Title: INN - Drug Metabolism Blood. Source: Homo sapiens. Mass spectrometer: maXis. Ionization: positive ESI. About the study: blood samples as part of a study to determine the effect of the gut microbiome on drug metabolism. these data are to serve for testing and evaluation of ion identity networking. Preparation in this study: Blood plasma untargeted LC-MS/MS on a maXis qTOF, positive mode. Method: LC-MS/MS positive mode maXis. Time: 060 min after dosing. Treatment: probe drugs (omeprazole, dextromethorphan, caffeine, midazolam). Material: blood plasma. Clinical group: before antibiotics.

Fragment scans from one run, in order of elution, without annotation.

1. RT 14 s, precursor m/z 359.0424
large (>25%): [359.0428]
medium (5-25%): [269.0488, 301.0417, 204.0247]
small (<5%): [257.0461, 255.0313, 134.0197, 270.0472, 315.0526, 180.8996, 271.0680, 112.8941, 96.9206, 199.9908, 268.2892, 178.0070, 283.0234, 288.9218]

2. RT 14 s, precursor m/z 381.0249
large (>25%): [203.0523, 381.0282]
medium (5-25%): [80.9468, 160.0346, 196.8661, 96.9206, 199.9878, 204.0557, 198.8597, 82.9447, 345.0661, 255.0310, 353.0278, 191.0337, 288.8843]
small (<5%): [207.0119, 323.0188, 206.8931]

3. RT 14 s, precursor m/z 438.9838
large (>25%): [403.0068]
medium (5-25%): [381.0198, 80.9481, 382.0205, 404.0149, 198.8575, 82.9436, 397.0004, 255.0302, 269.0502, 254.8158]
small (<5%): [256.8210, 405.0060, 390.9789, 222.8904, 398.9967, 318.7896, 172.8546]

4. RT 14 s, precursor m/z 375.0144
large (>25%): [375.0174]
medium (5-25%): [80.9474, 199.9937, 138.9051, 347.0114, 198.8634, 315.0045, 305.0384, 258.8478, 319.9640]
small (<5%): [340.9955, 164.0541, 292.7993, 134.0200, 142.8991, 136.0439, 194.8416, 331.0472]

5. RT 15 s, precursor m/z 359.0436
large (>25%): [359.0447]
medium (5-25%): [269.0499]
small (<5%): [301.0368, 204.0225, 315.0539, 287.0562, 199.9879, 255.0366, 257.0493, 146.0198, 243.0312, 270.0493, 226.0066, 189.0581, 132.0026, 200.9854, 164.9292, 203.0744]

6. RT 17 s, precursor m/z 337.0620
large (>25%): [337.0617]
medium (5-25%): [279.0565, 204.0248, 233.0514]
small (<5%): [132.0021, 203.0753, 221.0877, 247.0580, 261.0452, 293.0741, 138.0527, 178.0071, 146.0168, 319.0479, 235.0714, 175.0412, 160.0340, 203.0403]

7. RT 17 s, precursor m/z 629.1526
large (>25%): [337.0617]
medium (5-25%): [338.0657, 315.0786, 629.1525]

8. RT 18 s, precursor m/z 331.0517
large (>25%): [331.0524]
medium (5-25%): [287.0524, 305.0665, 243.0620, 225.0529]
small (<5%): [269.0468, 261.0662, 227.0340, 204.0167, 201.0567, 211.0661, 158.0123, 195.0414, 121.9910, 207.0440, 183.0447, 197.0676, 200.0240]

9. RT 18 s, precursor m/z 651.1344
large (>25%): [315.0797, 359.0424, 651.1341]
medium (5-25%): [316.0820, 360.0464]
small (<5%): [269.0497]

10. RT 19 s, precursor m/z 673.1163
large (>25%): [673.1168, 315.0801, 337.0608]
medium (5-25%): [381.0230, 316.0850, 359.0472, 338.0684]
small (<5%): [317.0903, 382.0323, 331.0436, 269.0514, 315.0353, 671.0890, 340.1057, 670.1249, 219.0304, 180.0335]

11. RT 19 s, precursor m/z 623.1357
large (>25%): [331.0500, 623.1354]
medium (5-25%): [540.0047, 349.0532, 332.0510, 287.0555, 477.9859, 337.0592, 305.0656, 269.9376, 269.0456, 413.9785, 558.0181]
small (<5%): [475.9980, 415.9705, 243.0627, 315.0818, 333.0527]

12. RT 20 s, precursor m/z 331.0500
large (>25%): [331.0544]
medium (5-25%): [305.0691, 243.0630, 287.0580, 203.0571, 225.0526, 261.0718]
small (<5%): [170.0151, 252.0488, 187.0443, 219.0673, 230.9904, 209.0289, 215.0155, 199.0675, 207.0461, 217.0861, 199.0455]

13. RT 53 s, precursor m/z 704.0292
large (>25%): [644.0136]
medium (5-25%): [645.0246, 643.9458, 485.9891]
small (<5%): [661.7068, 646.0273, 509.4181, 279.0056, 595.7294, 643.8122, 262.9440, 644.9671, 582.4160]

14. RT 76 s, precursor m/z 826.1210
large (>25%): [622.0333, 205.0976]
medium (5-25%): [623.0369, 206.0802, 624.0364, 124.0377, 824.6144, 161.0168, 190.0789, 621.0942, 206.1058, 416.9220, 383.9772, 391.9721, 705.9514, 203.0576, 645.0130, 555.8220]

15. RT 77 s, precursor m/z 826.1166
large (>25%): [622.0261, 205.0962]
medium (5-25%): [189.0795, 623.0278, 767.9897, 632.7985, 83.0202, 206.0819, 466.0095, 656.8587, 735.0304, 646.7712, 643.9943, 620.2177, 621.0513, 623.7061, 717.4101, 475.9928]

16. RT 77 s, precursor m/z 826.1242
large (>25%): [622.0340]
medium (5-25%): [188.0715, 623.0363, 205.0983, 605.9579, 532.6307, 645.0527, 209.1173, 698.9410]
small (<5%): [225.9278, 557.9930, 621.8495, 131.8509, 776.9287, 158.9609, 644.0203, 203.0108, 301.0711]

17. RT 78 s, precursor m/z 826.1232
large (>25%): [622.0291, 205.0969, 623.0341]
medium (5-25%): [188.0738, 644.0023, 249.0616, 289.0789, 414.9373, 642.6849, 736.3721]
small (<5%): [159.0868, 226.9643, 709.9964, 144.0832, 619.8553, 189.0682, 435.9923, 730.8728]

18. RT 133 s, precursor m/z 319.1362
large (>25%): [319.1371]
medium (5-25%): [249.0774, 299.1378, 274.9184, 145.0272, 178.0867, 219.0395, 315.0601, 261.1283, 277.0965]

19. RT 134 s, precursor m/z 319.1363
large (>25%): [319.1341]
medium (5-25%): [202.8028, 279.0459, 298.0622, 315.0847, 84.9483, 189.0493, 261.1332]

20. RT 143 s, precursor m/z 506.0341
large (>25%): [506.0392, 159.0915, 459.2438]
medium (5-25%): [175.0724, 271.1719, 129.1022, 488.3046, 288.2050, 496.9315, 478.0799, 187.1799, 446.6727, 488.2516, 102.0575, 501.7788, 378.2307, 502.0251, 277.1412]

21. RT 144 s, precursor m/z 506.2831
large (>25%): [506.2866, 459.2385]
medium (5-25%): [232.9848, 160.0953, 484.2711, 488.3225, 175.1178, 462.2715, 494.2410, 463.0615, 465.2799, 480.7384, 368.9586, 379.2604, 401.2897, 353.2003, 289.0976, 457.2817]

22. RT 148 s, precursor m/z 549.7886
large (>25%): [549.7883]
medium (5-25%): [110.0720, 216.1007, 159.0942, 296.1474, 297.1678, 163.0298, 468.2489, 515.8578, 231.7631, 403.9959, 401.2774, 533.0414, 505.9541, 442.2395, 300.1060, 371.2131, 156.0104]

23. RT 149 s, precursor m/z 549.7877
large (>25%): [549.7872]
medium (5-25%): [175.1182, 293.0156, 306.1286, 314.9917, 232.9837, 276.9740, 402.4774, 321.1197, 335.0929, 368.9508, 110.0709, 316.1306, 324.1389, 159.0895, 478.9593, 307.8524, 488.2283]

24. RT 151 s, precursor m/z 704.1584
large (>25%): [644.0129]
medium (5-25%): [274.0906, 204.0840, 202.1285, 173.1303, 126.0531, 181.0958, 186.0730, 646.0209, 645.0244, 456.2583, 274.0612, 143.9275, 317.2184, 492.2811, 167.0334, 146.0680, 275.0892]

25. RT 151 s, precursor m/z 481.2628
large (>25%): [481.2616]
medium (5-25%): [301.0959, 156.0776]
small (<5%): [379.9546, 356.9491, 214.1037, 361.1247, 295.1555, 165.9252, 226.9570, 230.1136, 272.8879, 399.0923, 445.2219, 479.3365, 425.1285, 419.0414, 388.9077]

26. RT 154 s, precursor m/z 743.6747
large (>25%): [743.6736]
medium (5-25%): [240.1324, 644.0109, 683.6417, 677.6451, 466.9771, 730.4183, 382.1787, 578.8087, 292.1445, 646.8433, 255.1283, 720.8066, 737.7036, 652.7937, 627.0861, 169.0522, 246.8961]

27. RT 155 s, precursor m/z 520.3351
large (>25%): [503.3105, 504.3112, 89.0596, 133.0826, 298.9419, 382.8799, 416.4860, 414.9059, 312.0728, 131.0663, 316.9315, 381.8778, 383.0135, 415.2520, 444.9332, 148.0822, 177.1125, 474.9808]

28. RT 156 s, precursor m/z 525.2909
large (>25%): [525.2859]
small (<5%): [381.0660, 291.9685, 407.0164, 506.1498, 505.0197, 403.1212, 322.8856, 401.0567, 212.9968, 383.0226, 312.1794, 401.1556, 419.0121, 337.0972, 346.4060, 434.3079, 384.1011]

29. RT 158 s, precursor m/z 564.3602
large (>25%): [511.7532, 133.0851, 564.3630, 372.7383, 135.0004, 494.0793, 160.1571, 425.0473, 548.2943, 266.9883, 411.0732, 231.0606, 562.0953, 386.1857, 250.0452, 381.1808, 390.1104, 483.9953]

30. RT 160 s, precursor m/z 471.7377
large (>25%): [86.0961, 132.1053]
medium (5-25%): [324.1406, 133.1059, 368.1252, 380.7543, 417.0759, 181.0628, 397.1820, 199.0865, 344.9750, 190.0467, 350.1425, 296.1100, 308.9589, 297.1513, 401.9044, 110.0681]

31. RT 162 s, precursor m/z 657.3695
large (>25%): [657.3652]
medium (5-25%): [487.9004, 298.8622, 622.3143, 338.8843, 547.9068, 232.9880, 379.0231]
small (<5%): [582.7938, 610.8967, 154.9881, 490.9921, 488.8144, 493.2231, 518.8409, 398.8769, 250.9524, 458.7890]

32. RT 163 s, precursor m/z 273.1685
large (>25%): [273.1664]
medium (5-25%): [271.1849, 129.0898, 247.0561, 151.0713, 231.0658, 227.9600, 250.1002]

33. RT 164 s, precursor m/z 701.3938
large (>25%): [701.3915, 644.0106]
medium (5-25%): [687.1301]
small (<5%): [274.0906, 258.9604, 311.0192, 89.0542, 527.0657, 592.8528, 83.0198, 404.8677, 307.1082, 387.8770, 645.0182, 202.0798, 293.0380, 514.8350, 396.9915]

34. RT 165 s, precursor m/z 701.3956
large (>25%): [644.0096, 701.3900]
medium (5-25%): [306.9708, 251.9359, 646.0390, 534.9373, 476.9407, 647.8283, 83.0228, 598.1064, 644.9011, 255.1477, 585.0365, 390.8593]
small (<5%): [448.1611, 697.4448, 294.8931, 382.0988]

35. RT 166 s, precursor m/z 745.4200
large (>25%): [745.4258]
medium (5-25%): [534.8390, 147.0077, 643.9954, 589.8612, 617.8314, 658.7595, 543.9175, 472.8473, 503.0504, 87.0523, 593.2243, 381.0253]
small (<5%): [424.2491, 536.7584, 664.0245, 642.9849, 586.9501]

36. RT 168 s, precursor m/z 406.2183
large (>25%): [406.2195]
medium (5-25%): [177.0508, 210.1171, 368.3982, 232.1249, 354.9462, 335.0938, 331.0103, 318.8718, 343.9824, 187.1474, 202.1055, 287.0576, 265.0779, 271.1669]
small (<5%): [365.1675, 289.3206, 302.9574]

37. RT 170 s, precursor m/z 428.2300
large (>25%): [428.2312]
medium (5-25%): [233.1531, 245.0286, 284.9355, 89.0586, 390.4659, 144.0754, 341.0329, 352.2151]
small (<5%): [174.0694, 195.0912, 341.9689, 298.9024, 426.0224, 219.0135, 331.1853, 386.0954]

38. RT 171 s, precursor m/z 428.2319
large (>25%): [428.2327]
medium (5-25%): [89.0632, 425.7180, 407.0321, 133.0872, 142.9373, 280.9379, 425.2292, 140.0661, 385.0446, 282.1192, 348.9688, 387.0152, 405.9597, 338.1976, 396.9591, 420.9899, 253.0620]

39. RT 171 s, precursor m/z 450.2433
large (>25%): [450.2443]
medium (5-25%): [350.1447, 133.0886, 294.9995, 376.0868, 385.9774, 424.2171, 348.0605, 406.9056, 122.0229, 367.0844, 356.9000]
small (<5%): [320.0793, 362.0468, 156.0731, 341.9585, 89.0572, 336.9307]

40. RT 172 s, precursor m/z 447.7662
large (>25%): [284.9792, 303.0286, 279.9481, 91.0765, 246.0796, 269.1275, 385.1840, 193.1189, 265.1585, 362.9169, 365.8179, 292.9569, 89.0560, 280.0288, 341.9420, 359.0633, 390.9899, 349.1732]

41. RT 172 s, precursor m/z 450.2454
large (>25%): [450.2450]
medium (5-25%): [448.2380, 155.0950, 144.0797, 365.0043, 132.9875, 362.2254, 304.1497, 439.7606, 133.0847, 424.8819, 204.8898, 407.2642, 413.1479, 277.1073, 408.0090, 448.3572, 221.1520]

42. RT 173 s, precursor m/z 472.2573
large (>25%): [472.2575]
medium (5-25%): [89.0600, 368.0755, 406.9444, 161.0052, 299.0421, 263.1188, 347.1216, 360.8467, 117.0888, 362.9852, 260.1457, 299.0937, 449.8655, 330.8586, 315.1183, 300.9866, 412.4468]

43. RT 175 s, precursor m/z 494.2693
large (>25%): [494.2693]
medium (5-25%): [257.1863, 254.1459, 242.1889, 239.1814, 330.9695, 405.0345, 356.9230, 144.0676, 469.2422, 353.8699, 419.0576]
small (<5%): [199.0966, 309.0230, 299.9703, 451.0229, 477.8284, 234.0503]

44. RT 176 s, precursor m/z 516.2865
large (>25%): [516.2796]
medium (5-25%): [343.1894, 374.8754, 88.0445, 218.1524, 335.1471, 219.1019, 454.1787, 410.6553, 394.1629, 283.1765, 289.0146, 385.0554, 406.8830, 474.9556, 456.9243]
small (<5%): [216.9414, 284.9924]

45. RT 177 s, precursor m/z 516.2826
large (>25%): [343.1880, 516.2868, 199.0202]
medium (5-25%): [303.1982, 321.2087, 206.0998, 285.1826, 417.7491, 429.0970, 243.1242, 203.1066, 180.1064, 86.0925, 284.8570, 297.0590, 102.0701, 177.1067, 322.9114]

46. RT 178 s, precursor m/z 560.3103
large (>25%): [560.3122]
medium (5-25%): [523.3345, 89.0594, 313.8429, 144.0777, 501.1770, 549.3378, 381.1363, 445.2190, 555.3199, 257.0260, 499.1650, 549.9737, 557.2516, 445.0074, 493.9076, 512.0729, 360.1479]

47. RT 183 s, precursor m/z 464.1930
large (>25%): [288.1578, 464.1971]
medium (5-25%): [203.0698, 289.1628, 177.1163, 253.1753, 355.1690, 269.0668, 307.8107, 363.8322, 323.0899, 384.9866, 359.8007, 412.2793, 260.1673, 408.1353, 379.0958, 380.8611]

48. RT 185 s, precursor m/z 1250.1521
large (>25%): [204.0850, 366.1382, 168.0651, 138.0546, 274.0940, 292.1051, 1184.6200, 367.1426, 186.0753, 1238.5269, 968.9907, 1112.9635, 657.2433]
medium (5-25%): [483.1715, 133.0602, 1244.9429, 882.3287, 1104.1317]

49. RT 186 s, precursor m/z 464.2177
large (>25%): [464.2202, 297.1234]
medium (5-25%): [288.1558, 353.3054, 299.7973, 314.1314, 127.0895, 250.0944, 286.1432, 280.9972, 299.1417, 386.1823, 354.9982, 444.0586, 167.0583, 445.1633, 306.9887, 236.1057]

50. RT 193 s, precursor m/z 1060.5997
large (>25%): [159.0912, 138.0537, 1058.4792, 136.0753, 204.0866, 366.1459, 86.0948, 1059.0869, 129.1001, 274.0933, 183.1496, 1058.7190, 1056.3387, 1040.1664, 1053.3872, 226.1560, 1051.7659, 130.0636]

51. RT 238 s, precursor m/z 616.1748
large (>25%): [393.9767, 557.1642, 540.0092, 335.2240, 480.4365, 245.9379, 325.0117, 267.9352, 453.9129, 311.2556, 347.8726, 430.8680, 498.1556, 558.1620, 176.8709, 413.9757, 582.7411, 208.0244]

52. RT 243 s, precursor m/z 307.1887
large (>25%): [307.1923]
medium (5-25%): [305.2117, 248.0508, 217.0909, 197.1362, 136.9211, 300.9286]

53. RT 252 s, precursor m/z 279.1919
large (>25%): [279.1945]
medium (5-25%): [261.1620, 119.0935]
small (<5%): [80.9462]

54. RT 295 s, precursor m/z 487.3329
large (>25%): [485.3237, 225.1890, 473.3541, 438.0685, 451.2476, 423.3476, 299.1393, 123.1145, 357.2448, 435.3391]
medium (5-25%): [343.2642, 455.7578, 293.2552, 378.2887, 403.3621, 441.0392, 482.7511, 426.9723]

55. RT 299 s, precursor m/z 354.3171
large (>25%): [331.3034, 332.3105, 131.0886, 313.2939, 147.0846]
medium (5-25%): [117.0711, 349.3106, 233.1921, 339.4085, 145.1045, 167.0354, 295.2800, 75.0248, 77.0029, 121.1056, 133.0826, 253.2116, 255.1662]

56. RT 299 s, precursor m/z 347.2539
large (>25%): [347.2590]
medium (5-25%): [195.0084, 307.1214, 100.1154, 111.0780, 216.8024, 260.0080, 162.9081, 289.2257, 302.9203, 112.0992, 345.1050]
small (<5%): [249.1243]

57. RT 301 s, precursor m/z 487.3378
large (>25%): [487.3442, 467.3743]
medium (5-25%): [291.2338, 471.3473, 231.2057, 294.1036, 485.3227, 485.2931, 279.2318, 425.8759, 123.1206, 253.1499, 291.1584, 439.8313, 299.2620, 443.1656, 403.3600, 481.9792]

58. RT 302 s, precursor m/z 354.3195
large (>25%): [331.3041, 313.2889, 354.3202]
medium (5-25%): [129.0703, 295.2761, 131.0907, 349.3163, 332.3017, 335.2937, 77.0048, 80.9491, 314.2985, 95.0146, 237.1862, 167.1153, 204.9358, 343.7645, 101.0311]

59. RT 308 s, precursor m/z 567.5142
large (>25%): [567.5198]
medium (5-25%): [529.3189, 549.5014, 565.5611, 549.4499, 310.3132, 532.4012, 549.7509, 523.2899, 524.3018, 564.1498, 299.3003, 149.1300, 326.0969, 431.3116, 178.1147, 530.9720, 533.3104]

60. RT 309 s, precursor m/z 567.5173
large (>25%): [567.5169, 310.3097]
medium (5-25%): [565.5681, 550.5203, 281.2934, 282.2741, 532.3761, 300.0332, 299.3028, 276.2078, 526.3323, 176.1478, 327.3407, 263.1678, 179.0177, 389.1474, 417.3027, 319.1325]

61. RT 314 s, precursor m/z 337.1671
large (>25%): [337.1683, 239.0607, 170.9937]
medium (5-25%): [225.0430, 174.9894, 185.0161, 209.0116, 189.0040, 210.0869, 199.0070, 253.0723, 251.1007, 291.0822, 235.0982, 333.1377, 181.0079, 255.0676, 218.8703]

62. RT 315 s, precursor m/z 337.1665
large (>25%): [337.1648, 335.1521, 189.0050]
medium (5-25%): [185.0104, 225.0386, 199.0000, 211.0195, 213.0177, 239.0576, 195.0439, 203.0158, 170.9927, 233.0850, 165.0149, 208.0745, 174.9852, 185.0474, 255.0583]

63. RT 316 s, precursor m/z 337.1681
large (>25%): [337.1660, 189.0083, 239.0594, 185.0127]
medium (5-25%): [203.0199, 335.1591, 243.0642, 174.9889, 225.0475, 279.0944, 320.3031, 140.9899, 144.9933, 137.1309, 176.9828, 181.0627, 205.0549, 222.0943]

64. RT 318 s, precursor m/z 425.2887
large (>25%): [425.2907]
medium (5-25%): [387.3272, 324.2289, 422.3759, 121.0629, 316.0744, 165.1291, 281.2654, 155.1087, 287.2202, 385.1807, 301.1346, 239.2332, 382.3246, 346.8141, 294.9172, 384.7908, 423.1784]

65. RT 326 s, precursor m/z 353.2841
large (>25%): [331.3004, 295.2802, 83.0862, 131.0867, 197.0844, 351.2508, 332.3061, 133.1002, 313.2922, 75.0246, 95.0832, 349.1896]
medium (5-25%): [314.1720, 97.1056, 308.2369, 77.0020, 287.0525, 310.1447]

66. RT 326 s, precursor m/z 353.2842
large (>25%): [331.3019, 313.2935]
medium (5-25%): [117.0753, 95.0166, 314.2971, 251.2797, 332.3125, 313.1665, 99.0615, 107.0450, 209.0850, 85.0981, 331.1727, 151.0345, 331.7618, 201.1642, 329.8356, 131.0921]

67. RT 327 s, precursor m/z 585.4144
large (>25%): [361.2310, 585.4084]
medium (5-25%): [583.2538, 362.2406, 568.3942, 486.3996, 566.3766, 123.0443, 419.2164, 376.3588, 302.2233, 336.1432, 341.3033, 374.7715, 583.3838, 140.0688, 335.2164, 551.2447]

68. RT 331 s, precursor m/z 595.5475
large (>25%): [595.5469, 593.3777]
medium (5-25%): [577.5362, 575.4748, 391.1993, 451.3739, 593.4377, 399.3398, 593.4882, 312.2630, 277.2142, 558.4154, 147.0814, 593.2484, 280.2358, 105.0702, 373.1927, 312.3210]

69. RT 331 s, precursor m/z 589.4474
large (>25%): [587.5477, 589.4431]
medium (5-25%): [587.4283, 339.2499, 586.4171, 361.2302, 362.2278]
small (<5%): [305.2404, 537.4339, 573.4562, 556.4465, 140.0651, 341.9234, 393.3234, 575.4565, 571.4637, 125.0949, 435.3777]

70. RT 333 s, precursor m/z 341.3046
large (>25%): [341.3046, 85.0996]
medium (5-25%): [191.0007, 137.1275, 323.2300, 157.0181, 184.0724, 221.1310, 267.2636]

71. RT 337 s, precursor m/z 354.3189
large (>25%): [331.3013, 354.3189, 313.2939]
medium (5-25%): [332.3130, 147.0810, 77.0043, 101.0393, 111.0599, 137.0547, 141.1582, 153.1677, 295.2771, 99.0629, 227.7496, 195.0641, 248.2096, 303.2815, 121.0698]

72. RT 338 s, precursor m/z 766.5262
large (>25%): [625.5181, 626.5176, 623.5059, 624.5162]
medium (5-25%): [665.3812, 598.4568, 346.9009, 764.5103, 269.2215, 599.4661, 677.1718, 371.1670, 182.0188, 339.2918, 424.7289, 597.4176, 296.1294, 245.1835]

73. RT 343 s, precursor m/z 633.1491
large (>25%): [633.1528]
medium (5-25%): [372.1007, 373.1015, 225.0607]
small (<5%): [301.0649, 357.0786, 355.0675, 374.1022, 447.1254, 299.0655, 449.2712, 375.0843, 630.2400, 291.2392, 323.2595, 353.1526, 223.0589, 185.0091]

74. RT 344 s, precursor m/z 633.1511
large (>25%): [633.1514]
medium (5-25%): [373.0985, 371.1035, 223.0672, 372.1045]
small (<5%): [356.0735, 631.4664, 301.0590, 355.0684, 225.0652, 298.0768, 446.4310, 358.0679, 619.4155, 631.3667, 478.1866, 357.0694, 630.2372]
